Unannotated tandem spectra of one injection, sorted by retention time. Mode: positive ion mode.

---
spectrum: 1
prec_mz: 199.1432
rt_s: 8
mz_values: [57.9351,97.9881,98.9714,101.1041,113.9827,115.0482,116.9405,116.9488,127.0790,138.9590,138.9697,139.9897,140.0316,141.0942,155.0544,156.0598,157.0883,157.9450,157.9677,158.0068,180.9705,184.0550]
intensity_values: [117,161,918,69,73,119,166,65,77,146,131,162,61,61,138,555,311,86,999,677,115,725]

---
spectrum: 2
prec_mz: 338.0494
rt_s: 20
mz_values: [71.0386,73.0345,88.0645,90.0628,105.0897,124.0428,177.0429,179.0403,194.0698,196.0676,230.0488,232.0456,283.0498,285.0497,338.0475]
intensity_values: [202,43,209,54,34,42,999,958,55,39,63,83,72,199,75]

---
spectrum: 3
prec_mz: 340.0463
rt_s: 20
mz_values: [71.0390,73.0364,88.0643,90.0619,105.0911,126.0383,177.0435,179.0404,181.0371,196.0656,232.0450,234.0399,285.0465,287.0438,340.0459]
intensity_values: [128,73,143,75,40,45,347,999,326,50,90,85,74,149,54]

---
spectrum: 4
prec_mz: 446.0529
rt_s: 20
mz_values: [71.0403,88.0649,177.0427,179.0399,181.0381,194.0687,196.0672,230.0406,232.0412,234.0408,283.0486,285.0477,287.0425,336.0540,338.0482,340.0488,342.0420,391.0572,393.0448,428.7649,437.2731,446.0596]
intensity_values: [68,105,819,999,204,73,90,105,228,120,163,647,372,122,701,674,91,174,167,72,94,129]

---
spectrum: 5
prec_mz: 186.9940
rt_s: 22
mz_values: [104.9935,112.8966,186.9953]
intensity_values: [999,703,440]

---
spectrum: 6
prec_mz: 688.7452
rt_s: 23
mz_values: [112.8967,114.8932,136.9393,234.9209,268.8283,270.8234,292.8743,294.8726,296.8732,312.8477,316.9192,332.8940,426.7683,490.8232,492.8208,506.8004,508.7675,532.8046,590.8054,590.9731,606.7493,688.7352]
intensity_values: [359,280,293,374,263,260,528,729,418,352,323,378,373,252,938,361,332,247,999,293,297,306]

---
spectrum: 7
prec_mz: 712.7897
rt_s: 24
mz_values: [112.8971,136.9393,218.9449,236.9158,270.8297,276.8995,278.9040,292.8752,294.8713,316.9193,334.8943,416.8857,434.8356,450.8083,514.8729,516.8803,532.8155,612.8376,614.8055,614.8328,614.8633,712.7951]
intensity_values: [165,133,119,126,186,164,134,285,238,135,133,120,140,252,216,154,319,126,157,212,175,999]

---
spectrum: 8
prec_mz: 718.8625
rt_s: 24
mz_values: [112.8954,136.9393,218.9433,234.9184,276.9046,292.8757,307.0143,316.9172,332.8994,440.9017,456.8801,464.9466,466.7802,472.8633,487.0023,522.7351,538.8871,554.8550,562.9227,620.8806,636.8533,718.8622]
intensity_values: [135,101,109,121,168,581,208,128,153,151,196,115,112,99,99,105,255,242,100,190,110,999]

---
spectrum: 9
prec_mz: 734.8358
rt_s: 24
mz_values: [112.8953,136.9398,218.9423,234.9195,276.9008,292.8745,300.9477,307.0132,308.8475,316.9211,332.8950,456.8764,462.9492,472.8542,538.8849,554.8594,570.8103,578.9066,636.8497,636.8661,636.8910,734.8417]
intensity_values: [123,93,97,122,121,609,126,158,102,232,120,287,82,201,158,403,84,91,88,117,94,999]

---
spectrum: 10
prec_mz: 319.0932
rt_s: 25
mz_values: [94.9297,136.9395,138.9386,218.9419,220.9050,220.9411,234.9164,236.9151,274.9106,319.0941]
intensity_values: [25,239,464,108,15,249,23,124,31,999]

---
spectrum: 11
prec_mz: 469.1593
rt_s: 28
mz_values: [136.9362,160.9016,359.0574,359.0735,370.8548,386.9841,386.9983,396.1063,408.9253,408.9470,409.1620,434.2979,451.1290,452.1512,452.1742,469.1546]
intensity_values: [10,6,12,66,33,26,64,35,26,77,119,9,37,32,92,999]

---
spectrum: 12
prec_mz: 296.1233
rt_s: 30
mz_values: [55.0572,84.0854,101.0550,105.0682,133.0662,134.0971,149.0195,149.0322,166.0092,195.0660,201.0550,205.0856,215.1041,279.1232,279.1888,279.2254,296.1221]
intensity_values: [20,37,27,55,168,528,216,74,35,75,19,19,79,221,45,218,999]

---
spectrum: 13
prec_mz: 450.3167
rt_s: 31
mz_values: [111.0463,131.0777,135.1215,155.0673,161.1346,173.0806,299.1450,339.2675,352.1071,389.9774,393.0913,394.0858,397.3056,414.2761,414.3001,414.3265,432.3059,433.1501,433.2045,433.3028]
intensity_values: [109,32,48,86,53,127,48,127,52,191,55,288,110,70,487,56,86,999,837,115]

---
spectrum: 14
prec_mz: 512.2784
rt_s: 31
mz_values: [97.0792,98.0817,98.0979,100.1140,119.0838,125.1094,184.0726,282.1172,301.2542,415.2101,437.1938,438.2064,452.1582,454.1655,471.1135,494.3390,495.3351,512.2856]
intensity_values: [149,30,119,107,45,34,139,52,53,323,128,332,174,389,67,91,91,999]

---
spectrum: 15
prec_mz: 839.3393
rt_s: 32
mz_values: [425.1358,453.1663,839.3369]
intensity_values: [345,999,110]

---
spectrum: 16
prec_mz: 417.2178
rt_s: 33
mz_values: [91.0560,119.0867,120.0900,121.0932,135.0826,136.0817,417.2180]
intensity_values: [17,545,360,107,36,28,999]

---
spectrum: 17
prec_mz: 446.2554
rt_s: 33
mz_values: [59.0630,60.0839,105.0690,119.0882,129.0519,133.0633,135.0800,135.0878,147.0689,189.0726,347.0316,369.2031,385.9816,386.1075,387.1693,415.1986,415.2202,429.1945]
intensity_values: [319,78,291,297,57,73,59,44,123,139,71,73,99,50,149,52,77,999]

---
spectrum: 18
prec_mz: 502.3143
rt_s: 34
mz_values: [88.0776,88.1141,119.0868,135.0809,281.1399,415.2112]
intensity_values: [606,999,429,82,80,894]

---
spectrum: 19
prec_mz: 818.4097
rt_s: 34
mz_values: [119.0864,135.0811,281.1385,387.1801,404.2072,415.2115,432.2372,818.4091]
intensity_values: [117,34,58,278,146,999,456,213]

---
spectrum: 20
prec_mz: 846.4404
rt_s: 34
mz_values: [119.0865,135.0813,281.1392,415.2107,432.2378,846.4398]
intensity_values: [130,46,101,999,480,192]

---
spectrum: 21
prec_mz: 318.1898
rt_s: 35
mz_values: [55.0202,113.0603,301.1630,318.1901]
intensity_values: [187,999,315,308]

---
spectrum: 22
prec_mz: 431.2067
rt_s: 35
mz_values: [105.0719,119.0853,120.0848,133.0648,135.0809,151.0787,279.1202,281.1425,297.1314,414.1968,414.2075,415.2101,431.2040]
intensity_values: [50,96,44,999,37,103,182,83,930,50,68,250,242]

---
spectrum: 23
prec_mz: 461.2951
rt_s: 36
mz_values: [119.0859,120.0892,135.0802,136.0838,281.1360,282.1417,415.2074,416.2147,444.2035]
intensity_values: [475,244,140,67,55,79,110,999,31]

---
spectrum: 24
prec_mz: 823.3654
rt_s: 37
mz_values: [409.1611,437.1923,453.1664,823.3659]
intensity_values: [245,999,47,314]

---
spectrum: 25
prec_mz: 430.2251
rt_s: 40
mz_values: [105.0720,107.0918,111.0479,117.0662,119.0869,129.0480,133.0642,135.0771,151.0780,187.1075,199.1142,227.1054,245.1213,261.1074,263.1299,279.1225,309.2694,395.1854,413.1936]
intensity_values: [79,37,38,69,708,41,367,150,83,50,109,55,170,80,394,590,64,348,999]

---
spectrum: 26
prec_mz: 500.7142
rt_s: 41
mz_values: [133.0889,177.1109,205.1576,223.1714,249.1831,261.2097,267.1975,277.2182,279.2386,331.2650,371.2309,387.3237,401.3441,405.3239,411.3164,411.3358,423.3434,429.3347,447.3464,465.3571,483.3474,483.3699]
intensity_values: [107,89,133,255,210,123,198,142,282,270,261,222,335,148,212,96,171,829,638,999,251,585]

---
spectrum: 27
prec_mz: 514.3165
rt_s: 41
mz_values: [55.0578,83.0872,100.1133,119.0860,135.0805,281.1370,415.2110,512.6763,514.3136]
intensity_values: [20,63,525,283,66,55,477,23,999]

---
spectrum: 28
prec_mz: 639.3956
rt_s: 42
mz_values: [224.1761,225.1460,225.1685,225.1954,415.2093,416.2173,437.1858,453.1604,454.1662,514.3123,535.1556,535.1896,579.1853,584.2712,639.3869]
intensity_values: [36,51,65,999,66,33,89,247,94,55,309,162,146,78,792]

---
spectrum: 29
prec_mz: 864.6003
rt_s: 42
mz_values: [119.0846,281.1372,297.1314,298.1359,415.2147,416.2167,417.2061,417.2216,431.2015,432.2311,433.2156,433.2411,434.2451,449.2374,449.3065,450.1586,450.1756,450.2363,450.2715,450.3363,453.1681,514.3192]
intensity_values: [153,120,187,88,999,399,165,105,132,337,87,182,234,227,89,102,155,204,119,82,287,127]

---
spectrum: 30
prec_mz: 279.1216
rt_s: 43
mz_values: [98.9758,129.0553,133.0657,149.0235,158.9965,159.0332,173.0533,201.0462,205.0800,219.0170,219.0533,219.0936,279.1219]
intensity_values: [999,32,56,381,658,463,49,300,55,98,204,113,145]

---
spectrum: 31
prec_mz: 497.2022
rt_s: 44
mz_values: [100.1157,155.0215,169.0342,185.0262,219.0897,229.0572,259.0783,363.1317,437.1921,438.1949,480.2001,497.2010]
intensity_values: [30,73,40,39,34,263,43,288,966,76,58,999]

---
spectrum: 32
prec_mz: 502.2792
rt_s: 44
mz_values: [70.0672,88.0769,88.1133,119.0857,135.0800,281.1415,415.2114,502.2821]
intensity_values: [7,222,192,96,22,18,227,999]

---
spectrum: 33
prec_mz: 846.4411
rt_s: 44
mz_values: [119.0861,135.0807,281.1384,415.2097,432.2369,846.4381]
intensity_values: [108,40,94,999,250,108]

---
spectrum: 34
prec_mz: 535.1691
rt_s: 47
mz_values: [437.1932,453.1660,475.1480,535.1671]
intensity_values: [92,999,162,253]

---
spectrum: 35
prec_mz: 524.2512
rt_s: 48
mz_values: [331.1316,377.0913,387.1937,395.1028,433.1548,451.1646,507.2264,524.2548]
intensity_values: [142,60,81,190,78,999,72,135]

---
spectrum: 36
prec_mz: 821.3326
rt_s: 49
mz_values: [407.1396,407.1834,437.1942,453.1677]
intensity_values: [131,362,467,999]

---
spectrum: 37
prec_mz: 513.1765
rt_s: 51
mz_values: [100.1128,155.0026,185.0121,189.0214,229.0509,233.0487,245.0476,247.0680,289.0688,319.0860,379.1076,437.1876,453.1574,511.5427,513.1784]
intensity_values: [24,21,28,36,42,40,19,20,26,81,116,39,609,19,999]

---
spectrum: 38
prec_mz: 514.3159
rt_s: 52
mz_values: [83.0868,100.1133,119.0863,135.0808,281.1378,415.2103,514.3140]
intensity_values: [57,568,229,56,46,440,999]

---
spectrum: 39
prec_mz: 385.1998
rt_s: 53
mz_values: [105.0692,133.0649,171.1183,251.1301,311.1172,339.1175,385.2049]
intensity_values: [48,999,43,391,33,104,110]

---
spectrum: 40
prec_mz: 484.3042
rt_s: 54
mz_values: [83.0883,88.0767,88.1142,100.1132,119.0856,133.0656,251.1272,385.1969,389.3409,397.2039,403.3536,431.3537,449.3604,467.3733,484.3044]
intensity_values: [31,41,69,270,10,68,105,25,15,15,16,43,21,45,999]

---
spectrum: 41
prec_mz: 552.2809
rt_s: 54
mz_values: [321.0249,331.1322,339.0369,377.0957,387.1893,395.0978,433.1507,451.1635,496.2280,552.2817]
intensity_values: [33,106,57,77,51,218,94,999,109,699]

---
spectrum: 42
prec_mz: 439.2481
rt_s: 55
mz_values: [83.0530,91.0543,111.0437,119.0858,133.0645,205.1664,261.1102,263.1324,277.1058,304.1151,305.1731,319.1531,338.2132,421.3260,439.2466]
intensity_values: [67,37,157,999,196,30,520,100,88,74,74,38,52,58,580]

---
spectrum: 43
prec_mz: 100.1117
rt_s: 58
mz_values: [53.0417,55.0579,83.0875,100.1144]
intensity_values: [39,999,723,665]

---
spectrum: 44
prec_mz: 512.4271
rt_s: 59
mz_values: [100.1138,133.0775,133.0880,184.0720,246.1671,279.1191,283.1667,283.1889,327.1990,338.2800,409.1814,409.3018,413.1987,441.3648,449.3548,459.3518,468.3620,477.4029,494.3445,495.2258,495.3900,512.4226]
intensity_values: [499,113,95,342,65,155,173,61,234,57,125,83,254,216,65,66,267,90,92,92,206,999]

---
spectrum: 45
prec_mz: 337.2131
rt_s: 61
mz_values: [59.0620,59.0705,100.1101,119.0841,127.0878,131.0483,133.0632,144.0912,159.1134,187.1151,195.0840,216.9315,238.1599,254.1559,254.1851,277.1749,279.0980,279.1841,295.2094,337.2096]
intensity_values: [164,40,31,30,31,16,144,17,62,38,29,41,11,56,56,12,35,47,36,999]

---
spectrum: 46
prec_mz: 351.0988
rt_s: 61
mz_values: [133.0350,159.1162,193.0666,351.1035]
intensity_values: [21,11,38,999]

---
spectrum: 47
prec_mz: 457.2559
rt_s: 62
mz_values: [57.0717,59.0618,59.0668,88.1127,119.0880,133.1044,135.0794,161.1308,180.9708,180.9879,230.2524,337.2066,375.1592,397.1553,440.2718,457.2523]
intensity_values: [15,75,30,37,64,227,46,402,106,53,30,469,76,117,453,999]

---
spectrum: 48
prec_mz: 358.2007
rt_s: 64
mz_values: [91.0570,98.9761,152.0631,165.0701,173.1324,228.0861,229.0387,229.0547,256.9651,313.1525,341.0954,358.1999]
intensity_values: [50,75,52,43,40,51,63,42,249,84,999,223]

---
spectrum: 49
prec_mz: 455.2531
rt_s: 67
mz_values: [59.0627,101.1119,419.3558,455.2528]
intensity_values: [390,13,43,999]

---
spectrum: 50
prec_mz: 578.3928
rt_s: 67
mz_values: [98.9831,155.0459,184.0737,211.1079,267.1715,312.2294,395.1110,451.1733,520.3398,561.2819,578.3937]
intensity_values: [114,164,85,283,999,750,31,37,218,61,179]

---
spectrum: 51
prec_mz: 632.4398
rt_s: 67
mz_values: [100.1125,211.1093,267.1720,366.2769,632.4435]
intensity_values: [198,41,161,999,33]

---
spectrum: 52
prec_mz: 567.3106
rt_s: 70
mz_values: [104.1071,289.1518,301.1395,384.2506,507.2483,507.3268,508.2511,567.3190]
intensity_values: [20,214,636,21,41,25,230,999]

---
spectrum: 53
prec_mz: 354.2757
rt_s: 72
mz_values: [88.0768,88.1135,98.9854,211.1101,267.1729,354.2774]
intensity_values: [94,999,49,33,79,446]

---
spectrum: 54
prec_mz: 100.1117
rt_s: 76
mz_values: [53.0422,55.0581,83.0882,100.1145]
intensity_values: [32,999,717,702]

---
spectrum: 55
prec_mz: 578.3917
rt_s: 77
mz_values: [184.0734,502.3279,520.3390,578.3914]
intensity_values: [124,72,999,137]

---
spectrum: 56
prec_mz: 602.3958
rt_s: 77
mz_values: [104.1076,184.0723,526.3314,542.3170,544.3391,602.3934]
intensity_values: [30,92,61,31,999,106]

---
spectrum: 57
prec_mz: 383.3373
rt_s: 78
mz_values: [59.0621,81.0681,119.0820,133.0628,151.0781,157.0988,231.1027,232.1316,233.1075,233.1312,249.1100,322.9936,324.1945,365.3327]
intensity_values: [191,249,90,999,68,173,315,84,292,190,648,248,199,158]

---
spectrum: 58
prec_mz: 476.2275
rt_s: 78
mz_values: [419.0977,431.1762,435.1144,459.2780]
intensity_values: [51,999,326,159]

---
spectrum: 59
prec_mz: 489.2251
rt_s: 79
mz_values: [59.0625,105.0693,119.0828,133.0652,233.1100,249.1119,416.2118,472.2789,489.2275]
intensity_values: [185,26,18,23,13,26,68,54,999]

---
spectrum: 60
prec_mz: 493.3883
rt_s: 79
mz_values: [137.0966,220.1094,251.0605,364.1682,364.1808,411.3569,412.0972,415.3517,420.2455,433.1549,433.1815,457.3614,475.3773,476.2962]
intensity_values: [122,155,83,150,75,106,159,259,161,163,272,420,587,999]

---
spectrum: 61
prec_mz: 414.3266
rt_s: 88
mz_values: [83.0860,88.0769,88.1140,89.0601,100.1101,119.0863,133.0621,133.0894,165.0909,177.1175,201.1301,209.1103,247.1304,263.1246,271.1529,351.3155,369.2207,379.3124,397.1992,397.2707,397.2924,414.3292]
intensity_values: [23,50,115,23,96,96,299,86,82,50,62,27,39,101,274,70,24,48,523,50,505,999]

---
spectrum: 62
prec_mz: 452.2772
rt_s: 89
mz_values: [55.0597,83.0838,88.1169,100.1137,157.0981,239.1522,305.1399,434.2703,435.1635,435.3534]
intensity_values: [69,67,35,999,52,237,48,77,58,39]

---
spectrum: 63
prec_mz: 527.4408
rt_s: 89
mz_values: [59.0623,86.0995,104.1033,104.1096,119.0898,133.0890,184.0774,240.0906,256.1017,313.2902,327.2001,342.1727,386.2802,386.2975,468.2615,510.3260,510.4008,518.3249,520.3110,527.4419]
intensity_values: [214,8,18,97,28,20,58,67,28,15,62,64,34,51,37,58,39,59,39,999]

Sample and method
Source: Homo sapiens
Study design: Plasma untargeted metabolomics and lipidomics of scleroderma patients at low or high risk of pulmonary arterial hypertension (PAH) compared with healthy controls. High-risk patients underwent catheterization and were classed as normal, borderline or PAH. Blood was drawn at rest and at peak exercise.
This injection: material: plasma; method: reversed-phase LC-MS, positive mode, QTOF; treatment: rest; clinical group: scleroderma, low risk of PAH
Title: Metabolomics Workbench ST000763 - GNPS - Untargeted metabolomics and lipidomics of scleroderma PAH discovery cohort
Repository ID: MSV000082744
